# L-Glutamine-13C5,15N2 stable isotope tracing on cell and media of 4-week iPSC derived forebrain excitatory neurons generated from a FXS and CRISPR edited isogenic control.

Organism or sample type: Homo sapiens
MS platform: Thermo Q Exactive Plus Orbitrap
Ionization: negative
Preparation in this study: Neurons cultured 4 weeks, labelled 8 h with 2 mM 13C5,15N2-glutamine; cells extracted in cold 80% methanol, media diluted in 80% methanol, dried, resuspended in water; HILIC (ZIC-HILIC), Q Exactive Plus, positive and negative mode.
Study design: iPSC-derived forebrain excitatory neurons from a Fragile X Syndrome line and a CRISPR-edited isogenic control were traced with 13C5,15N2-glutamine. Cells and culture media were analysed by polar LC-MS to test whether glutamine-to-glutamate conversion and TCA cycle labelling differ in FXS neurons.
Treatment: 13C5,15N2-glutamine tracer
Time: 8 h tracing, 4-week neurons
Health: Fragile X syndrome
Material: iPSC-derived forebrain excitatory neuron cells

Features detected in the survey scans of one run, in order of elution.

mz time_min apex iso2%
245.079 1.74 2.3e5 -
285.111 1.74 2.3e5 -
203.068 1.74 2.3e5 -
174.049 1.74 2.3e5 -
276.101 1.74 2.2e5 -
185.070 1.74 2.2e5 -
224.058 1.74 2.2e5 -
143.082 1.74 2.2e5 -
228.053 1.74 2.1e5 -
265.085 1.74 2.1e5 -
260.115 1.74 2.1e5 -
229.109 1.74 2.1e5 -
120.043 1.74 2.0e5 -
284.127 1.74 2.0e5 -
223.083 1.74 1.9e5 -
148.087 1.74 1.9e5 -
283.095 1.74 1.9e5 -
279.100 1.74 1.9e5 -
321.122 1.74 1.8e5 -
310.142 1.74 1.8e5 -
293.127 1.74 1.8e5 -
233.079 1.74 1.8e5 -
305.127 1.74 1.7e5 -
143.047 1.74 1.7e5 -
252.089 1.74 1.7e5 -
122.043 1.74 1.7e5 -
325.117 1.74 1.7e5 -
229.121 1.74 1.7e5 -
298.106 1.74 1.6e5 -
244.096 1.74 1.6e5 -
261.111 1.74 1.6e5 -
260.079 1.74 1.6e5 -
297.111 1.74 1.6e5 -
233.104 1.74 1.6e5 -
254.080 1.74 1.5e5 -
250.094 1.74 1.5e5 -
301.106 1.79 1.1e5 -
262.085 1.81 1.4e5 -
256.120 1.86 1.8e5 -
286.106 1.86 1.5e5 -
287.127 1.86 1.5e5 -
335.138 1.86 1.4e5 -
284.090 1.86 1.3e5 -
262.095 1.86 1.3e5 -
225.053 1.86 1.3e5 -
223.083 1.86 1.0e5 -
104.024 1.88 8.4e5 -
199.062 1.88 8.3e5 -
110.023 1.88 7.9e5 -
137.046 1.88 7.8e5 -
127.050 1.88 7.5e5 -
79.029 1.88 7.3e5 -
97.003 1.88 7.0e5 -
109.003 1.88 6.8e5 -
170.046 1.88 6.2e5 -
218.068 1.88 6.0e5 -
84.019 1.88 6.0e5 -
212.057 1.88 5.9e5 -
146.046 1.88 5.7e5 -
215.093 1.88 5.7e5 -
149.054 1.88 5.1e5 -
119.048 1.88 5.0e5 -
137.071 1.88 4.9e5 -
136.014 1.88 4.6e5 -
149.082 1.88 4.5e5 -
123.066 1.88 4.4e5 -
187.081 1.88 4.2e5 -
197.058 1.88 4.2e5 -
85.003 1.88 4.1e5 -
217.084 1.88 3.9e5 -
181.051 1.88 3.9e5 -
126.019 1.88 3.8e5 -
214.109 1.88 3.6e5 -
171.030 1.88 3.5e5 -
107.060 1.88 3.5e5 -
139.014 1.88 3.5e5 -
149.071 1.88 3.3e5 -
186.067 1.88 3.2e5 -
206.068 1.88 3.1e5 -
226.085 1.88 3.0e5 -
126.066 1.88 3.0e5 -
80.000 1.88 3.0e5 -
160.087 1.88 2.9e5 -
137.058 1.88 2.9e5 -
112.003 1.88 2.8e5 -
83.032 1.88 2.8e5 -
127.014 1.88 2.8e5 -
168.077 1.88 2.7e5 -
96.032 1.88 2.7e5 -
144.043 1.88 2.6e5 -
296.127 1.88 2.6e5 -
250.085 1.88 2.5e5 -
109.998 1.88 2.5e5 -
181.072 1.88 2.5e5 -
174.030 1.88 2.4e5 -
77.013 1.88 2.4e5 -
242.069 1.88 2.3e5 -
217.109 1.88 2.3e5 -
125.054 1.88 2.3e5 -
202.109 1.88 2.2e5 -
